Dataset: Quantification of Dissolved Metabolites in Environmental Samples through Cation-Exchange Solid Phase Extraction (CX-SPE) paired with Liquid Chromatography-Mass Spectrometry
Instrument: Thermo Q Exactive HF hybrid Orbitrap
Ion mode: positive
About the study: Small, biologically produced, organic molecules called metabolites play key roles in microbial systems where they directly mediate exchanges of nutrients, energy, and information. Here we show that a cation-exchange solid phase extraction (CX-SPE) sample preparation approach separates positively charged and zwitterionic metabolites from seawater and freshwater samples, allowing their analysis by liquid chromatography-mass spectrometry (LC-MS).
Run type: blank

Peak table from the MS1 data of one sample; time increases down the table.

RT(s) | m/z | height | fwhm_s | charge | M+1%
760 | 376.143 | 1.7e5 | 11 | - | -
760 | 457.087 | 3.0e4 | 12 | - | -
760 | 374.195 | 2.7e4 | 10 | - | -
760 | 731.302 | 1.9e4 | 7 | - | -
760 | 610.215 | 1.8e4 | 13 | - | -
761 | 371.187 | 1.4e5 | 11 | - | -
761 | 588.233 | 9.7e4 | 11 | - | -
761 | 435.105 | 8.0e4 | 12 | - | -
761 | 337.154 | 3.8e4 | 11 | - | -
762 | 393.120 | 5.1e4 | 11 | - | -
762 | 505.093 | 3.1e4 | 13 | - | -
762 | 398.125 | 2.9e4 | 12 | - | -
762 | 437.101 | 2.7e4 | 10 | - | -
762 | 545.110 | 1.8e4 | 9 | - | -
762 | 89.042 | 1.8e4 | 10 | - | -
762 | 477.104 | 1.7e4 | 10 | - | -
763 | 461.128 | 8.3e4 | 12 | - | -
763 | 106.053 | 4.4e4 | 204 | - | -
763 | 274.038 | 3.6e4 | 13 | - | -
763 | 288.975 | 2.8e4 | 20 | - | -
763 | 482.107 | 1.8e4 | 9 | - | -
765 | 587.751 | 3.1e4 | 36 | - | -
765 | 361.118 | 2.1e4 | 16 | - | -
769 | 228.033 | 2.8e4 | 19 | - | -
770 | 204.033 | 1.0e5 | 22 | - | -
770 | 187.006 | 6.0e4 | 21 | - | -
770 | 247.997 | 3.9e4 | 21 | - | -
770 | 422.075 | 2.4e4 | 12 | - | -
771 | 228.998 | 1.4e5 | 12 | - | -
771 | 378.111 | 6.1e4 | 11 | - | -
771 | 311.057 | 4.2e4 | 9 | - | -
771 | 246.964 | 3.9e4 | 12 | - | -
771 | 204.979 | 3.0e4 | 11 | - | -
771 | 151.050 | 1.8e4 | 199 | - | -
772 | 333.039 | 4.5e4 | 10 | - | -
772 | 400.093 | 4.4e4 | 11 | - | -
772 | 184.980 | 3.9e4 | 13 | - | -
772 | 355.021 | 3.8e4 | 10 | - | -
773 | 587.250 | 4.0e4 | 59 | - | -
773 | 383.010 | 1.9e4 | 6 | - | -
773 | 224.972 | 1.7e4 | 13 | - | -
774 | 286.956 | 2.0e4 | 11 | - | -
774 | 162.998 | 1.9e4 | 14 | - | -
774 | 400.933 | 1.8e4 | 12 | - | -
774 | 190.057 | 1.7e4 | 7 | - | -
775 | 127.025 | 8.0e4 | 12 | - | -
775 | 294.969 | 7.3e4 | 12 | - | -
775 | 172.024 | 2.2e4 | 10 | - | -
775 | 458.052 | 1.6e4 | 9 | - | -
776 | 216.995 | 1.4e5 | 12 | - | -
776 | 238.977 | 7.2e4 | 13 | - | -
776 | 334.962 | 3.2e4 | 12 | - | -
776 | 195.013 | 2.8e4 | 11 | - | -
776 | 244.972 | 1.8e4 | 9 | - | -
777 | 428.083 | 2.0e4 | 11 | - | -
778 | 278.969 | 2.6e4 | 11 | - | -
790 | 129.957 | 3.1e4 | 88 | - | -
790 | 378.863 | 1.6e4 | 29 | - | -
791 | 296.053 | 6.9e4 | 86 | - | -
791 | 362.024 | 5.8e4 | 86 | - | -
791 | 252.025 | 4.4e4 | 237 | - | -
791 | 340.042 | 2.4e4 | 87 | - | -
792 | 120.941 | 1.8e4 | 105 | - | -
793 | 202.934 | 3.2e4 | 86 | - | -
793 | 402.016 | 3.1e4 | 75 | - | -
793 | 332.869 | 2.0e4 | 82 | - | -
794 | 292.876 | 4.6e4 | 87 | - | -
794 | 402.884 | 2.8e4 | 45 | - | -
794 | 399.891 | 1.8e4 | 39 | - | -
794 | 357.990 | 1.6e4 | 82 | - | -
795 | 296.918 | 3.9e4 | 87 | - | -
795 | 290.884 | 2.8e4 | 83 | - | -
797 | 382.877 | 2.2e4 | 168 | - | -
797 | 130.958 | 2.0e4 | 88 | - | -
798 | 230.917 | 4.1e4 | 91 | - | -
798 | 380.900 | 1.8e4 | 85 | - | -
799 | 317.997 | 1.8e4 | 27 | - | -
801 | 380.875 | 2.1e4 | 83 | - | -
806 | 102.067 | 9.6e4 | 5 | - | -
806 | 130.098 | 7.7e4 | 5 | - | -
806 | 116.082 | 4.5e4 | 4 | - | -
806 | 144.113 | 4.1e4 | 5 | - | -
806 | 128.118 | 3.4e4 | 5 | - | -
806 | 99.067 | 3.1e4 | 5 | - | -
806 | 144.077 | 2.7e4 | 7 | - | -
806 | 185.140 | 2.4e4 | 18 | - | -
806 | 141.102 | 2.2e4 | 21 | - | -
806 | 89.035 | 2.0e4 | 5 | - | -
806 | 103.051 | 1.7e4 | 7 | - | -
807 | 156.991 | 1.3e5 | 5 | - | -
807 | 99.092 | 1.1e5 | 5 | - | -
807 | 114.103 | 9.0e4 | 4 | - | -
807 | 103.087 | 8.8e4 | 6 | - | -
807 | 140.082 | 7.8e4 | 5 | - | -
807 | 139.988 | 6.6e4 | 146 | - | -
807 | 117.066 | 6.0e4 | 7 | - | -
807 | 131.082 | 5.9e4 | 5 | - | -
807 | 154.098 | 5.9e4 | 4 | - | -
807 | 101.108 | 5.8e4 | 10 | - | -
807 | 168.113 | 5.6e4 | 4 | - | -
807 | 158.986 | 5.3e4 | 5 | - | -
807 | 169.109 | 4.9e4 | 4 | - | -
807 | 115.964 | 4.7e4 | 5 | - | -
807 | 100.087 | 4.7e4 | 7 | - | -
807 | 153.114 | 4.5e4 | 4 | - | -
807 | 138.103 | 4.5e4 | 8 | - | -
807 | 117.103 | 4.4e4 | 5 | - | -
807 | 181.011 | 4.2e4 | 5 | - | -
807 | 145.097 | 3.8e4 | 5 | - | -
807 | 150.103 | 3.7e4 | 5 | - | -
807 | 152.082 | 3.5e4 | 14 | - | -
807 | 114.067 | 3.5e4 | 5 | - | -
807 | 156.113 | 3.3e4 | 5 | - | -
807 | 155.093 | 3.1e4 | 3 | - | -
807 | 139.098 | 3.0e4 | 6 | - | -
807 | 100.051 | 3.0e4 | 5 | - | -
807 | 152.118 | 2.9e4 | 7 | - | -
807 | 146.093 | 2.8e4 | 5 | - | -
807 | 153.077 | 2.8e4 | 12 | - | -
807 | 167.093 | 2.7e4 | 8 | - | -
807 | 137.082 | 2.7e4 | 5 | - | -
807 | 170.093 | 2.6e4 | 6 | - | -
807 | 88.088 | 2.6e4 | 14 | - | -
807 | 170.129 | 2.2e4 | 11 | - | -
807 | 181.109 | 2.0e4 | 5 | - | -
807 | 158.093 | 2.0e4 | 9 | - | -
807 | 127.050 | 2.0e4 | 12 | - | -
807 | 141.066 | 2.0e4 | 18 | - | -
807 | 184.108 | 2.0e4 | 9 | - | -
807 | 179.093 | 1.9e4 | 5 | - | -
807 | 155.082 | 1.8e4 | 33 | - | -
807 | 100.040 | 1.7e4 | 141 | - | -
807 | 181.145 | 1.7e4 | 11 | - | -
808 | 200.975 | 3.1e4 | 28 | - | -
809 | 96.056 | 5.5e4 | 21 | - | -
809 | 112.062 | 5.1e4 | 14 | - | -
809 | 120.056 | 3.1e4 | 18 | - | -
809 | 144.081 | 1.8e4 | 19 | - | -
809 | 85.052 | 1.7e4 | 11 | - | -
810 | 78.956 | 4.7e4 | 215 | - | -
810 | 97.051 | 2.3e4 | 19 | - | -
810 | 133.064 | 1.9e4 | 164 | - | -
813 | 315.987 | 1.9e4 | 18 | - | -
813 | 242.908 | 1.8e4 | 66 | - | -
815 | 274.960 | 2.4e4 | 19 | - | -
815 | 246.965 | 2.0e4 | 18 | - | -
817 | 296.942 | 2.8e4 | 20 | - | -
817 | 240.967 | 1.8e4 | 24 | - | -
818 | 178.993 | 4.2e4 | 27 | - | -
818 | 108.045 | 1.7e4 | 29 | - | -
819 | 105.045 | 6.4e4 | 4 | - | -
823 | 146.926 | 2.0e4 | 136 | - | -
824 | 105.045 | 6.2e4 | 33 | - | -
824 | 340.883 | 4.8e4 | 86 | - | -
825 | 164.930 | 5.3e4 | 65 | - | -
825 | 184.920 | 2.9e4 | 88 | - | -
825 | 220.926 | 2.7e4 | 66 | - | -
826 | 186.912 | 4.6e4 | 80 | - | -
826 | 226.905 | 3.9e4 | 84 | - | -
826 | 313.144 | 2.2e4 | 162 | - | -
827 | 198.965 | 5.4e4 | 11 | - | -
827 | 220.947 | 3.9e4 | 10 | - | -
827 | 213.094 | 2.4e4 | 10 | - | -
827 | 294.874 | 1.7e4 | 56 | - | -
830 | 336.326 | 1.7e4 | 104 | - | -
831 | 142.948 | 3.6e4 | 65 | - | -
833 | 260.981 | 7.7e4 | 10 | - | -
833 | 92.071 | 3.9e4 | 276 | - | -
833 | 208.934 | 3.8e4 | 120 | - | -
835 | 274.910 | 1.4e5 | 87 | - | -
835 | 250.892 | 4.5e4 | 85 | - | -
835 | 282.963 | 3.7e4 | 11 | - | -
835 | 333.123 | 3.5e4 | 12 | - | -
836 | 305.048 | 1.9e4 | 16 | - | -
844 | 246.965 | 1.3e5 | 15 | - | -
844 | 268.947 | 1.1e5 | 16 | - | -
844 | 287.992 | 5.3e4 | 15 | - | -
844 | 319.107 | 5.1e4 | 13 | - | -
844 | 308.940 | 3.9e4 | 15 | - | -
844 | 169.097 | 1.6e4 | 35 | - | -
844 | 162.929 | 1.6e4 | 86 | - | -
845 | 374.912 | 1.8e4 | 13 | - | -
846 | 458.053 | 2.4e4 | 14 | - | -
851 | 324.942 | 1.8e4 | 18 | - | -
852 | 396.917 | 2.1e4 | 121 | - | -
853 | 244.933 | 1.6e4 | 52 | - | -
854 | 318.901 | 3.7e4 | 87 | - | -
854 | 322.910 | 2.8e4 | 164 | - | -
854 | 194.988 | 2.5e4 | 16 | - | -
854 | 216.970 | 2.1e4 | 14 | - | -
854 | 232.912 | 2.1e4 | 95 | - | -
854 | 304.900 | 1.6e4 | 87 | - | -
855 | 105.045 | 6.2e4 | 5 | - | -
855 | 112.062 | 3.3e4 | 14 | - | -
855 | 180.895 | 2.3e4 | 54 | - | -
857 | 422.869 | 2.3e4 | 80 | - | -
857 | 120.081 | 1.6e4 | 16 | - | -
858 | 181.034 | 9.7e4 | 312 | - | -
858 | 202.922 | 2.4e4 | 86 | - | -
858 | 210.930 | 1.9e4 | 83 | - | -
